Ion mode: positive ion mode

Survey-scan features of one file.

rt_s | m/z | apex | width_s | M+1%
1031 | 1043.479 | 6.0e1 | 13 | -
1032 | 595.465 | 9.8e1 | 10 | 41
1032 | 757.506 | 3.5e1 | 8 | -
1033 | 102.075 | 5.3e1 | 4 | -
1034 | 529.384 | 6.6e1 | 11 | -
1034 | 102.092 | 3.6e1 | 10 | -
1035 | 182.187 | 3.5e1 | 22 | -
1036 | 770.576 | 7.5e1 | 4 | -
1036 | 888.527 | 6.4e1 | 13 | -
1036 | 337.267 | 4.7e1 | 4 | -
1036 | 849.503 | 3.7e1 | 4 | -
1037 | 569.410 | 8.6e1 | 4 | -
1037 | 888.520 | 7.3e1 | 10 | -
1037 | 928.557 | 1.1e2 | 13 | 60
1037 | 770.557 | 6.5e1 | 6 | -
1037 | 327.249 | 5.8e1 | 3 | -
1037 | 933.533 | 3.3e1 | 5 | -
1038 | 569.416 | 7.3e1 | 8 | -
1038 | 391.280 | 5.1e1 | 19 | -
1039 | 170.094 | 3.5e1 | 16 | -
1039 | 419.311 | 3.4e1 | 5 | -
1040 | 102.073 | 5.7e1 | 10 | -
1040 | 190.955 | 4.3e1 | 8 | -
1040 | 149.023 | 4.1e1 | 13 | -
1040 | 1045.476 | 3.5e1 | 6 | -
1040 | 933.515 | 3.6e1 | 9 | -
1041 | 960.554 | 6.8e1 | 4 | 33
1041 | 570.414 | 3.3e1 | 4 | -
1042 | 848.497 | 7.6e1 | 10 | -
1042 | 190.959 | 4.3e1 | 3 | -
1042 | 236.960 | 3.7e1 | 19 | -
1043 | 108.906 | 9.0e1 | 31 | -
1043 | 888.520 | 7.3e1 | 10 | -
1043 | 188.956 | 5.0e1 | 35 | -
1044 | 663.445 | 8.5e1 | 6 | 35
1044 | 765.533 | 5.1e1 | 4 | -
1044 | 860.654 | 4.2e1 | 5 | -
1045 | 763.510 | 6.3e1 | 6 | -
1046 | 816.627 | 5.4e1 | 5 | -
1046 | 816.636 | 5.1e1 | 4 | -
1047 | 740.492 | 9.0e1 | 3 | 57
1047 | 501.350 | 7.0e1 | 4 | -
1047 | 658.410 | 4.8e1 | 5 | 45
1047 | 722.419 | 4.8e1 | 3 | -
1047 | 698.437 | 8.2e1 | 4 | 61
1047 | 503.363 | 7.0e1 | 6 | 30
1047 | 543.399 | 6.3e1 | 5 | 35
1047 | 463.330 | 6.0e1 | 4 | -
1047 | 720.402 | 4.9e1 | 3 | -
1047 | 461.314 | 4.1e1 | 4 | -
1048 | 337.270 | 7.8e1 | 4 | -
1048 | 571.430 | 3.4e1 | 6 | -
1049 | 190.959 | 4.1e1 | 9 | -
1049 | 687.443 | 3.7e1 | 8 | -
1050 | 775.530 | 8.1e1 | 5 | -
1050 | 757.510 | 7.3e1 | 3 | -
1050 | 731.450 | 6.5e1 | 4 | -
1050 | 529.382 | 1.3e2 | 5 | -
1050 | 596.475 | 1.1e2 | 4 | -
1050 | 854.564 | 4.7e1 | 2 | -
1050 | 885.436 | 4.1e1 | 4 | -
1050 | 651.401 | 4.1e1 | 4 | -
1050 | 333.238 | 3.8e1 | 4 | -
1051 | 489.350 | 1.2e2 | 6 | 30
1051 | 633.403 | 5.8e1 | 5 | -
1051 | 673.419 | 5.1e1 | 4 | -
1051 | 838.565 | 4.9e1 | 7 | -
1051 | 102.073 | 4.9e1 | 10 | -
1051 | 713.460 | 4.3e1 | 6 | -
1051 | 828.493 | 4.1e1 | 5 | -
1051 | 640.525 | 3.4e1 | 5 | -
1051 | 505.356 | 3.2e1 | 4 | -
1051 | 726.468 | 9.8e1 | 5 | -
1051 | 748.438 | 6.3e1 | 5 | 47
1052 | 686.436 | 8.6e1 | 5 | -
1052 | 507.361 | 3.4e1 | 5 | -
1052 | 188.953 | 4.1e1 | 4 | -
1052 | 234.961 | 3.5e1 | 5 | -
1053 | 959.562 | 6.6e1 | 10 | -
1054 | 928.563 | 7.8e1 | 17 | -
1054 | 764.536 | 3.2e1 | 6 | -
1055 | 182.189 | 1.1e2 | 4 | -
1055 | 790.617 | 3.3e1 | 10 | -
1055 | 342.257 | 9.3e1 | 3 | -
1055 | 784.653 | 6.0e1 | 13 | -
1055 | 236.962 | 3.7e1 | 4 | -
1056 | 146.979 | 1.3e2 | 4 | -
1056 | 105.954 | 6.5e1 | 11 | -
1056 | 956.612 | 6.1e1 | 16 | 32
1058 | 889.530 | 3.7e1 | 13 | -
1059 | 102.090 | 9.5e1 | 9 | -
1059 | 569.419 | 4.5e1 | 8 | -
1059 | 342.260 | 4.9e1 | 7 | -
1059 | 621.262 | 3.3e1 | 12 | 61
1060 | 888.523 | 4.7e1 | 17 | -
1060 | 764.524 | 3.8e1 | 9 | -
1062 | 608.285 | 1.1e2 | 7 | -
1063 | 929.559 | 5.0e1 | 7 | -
1063 | 849.496 | 3.4e1 | 16 | -
1064 | 102.082 | 6.8e1 | 6 | -
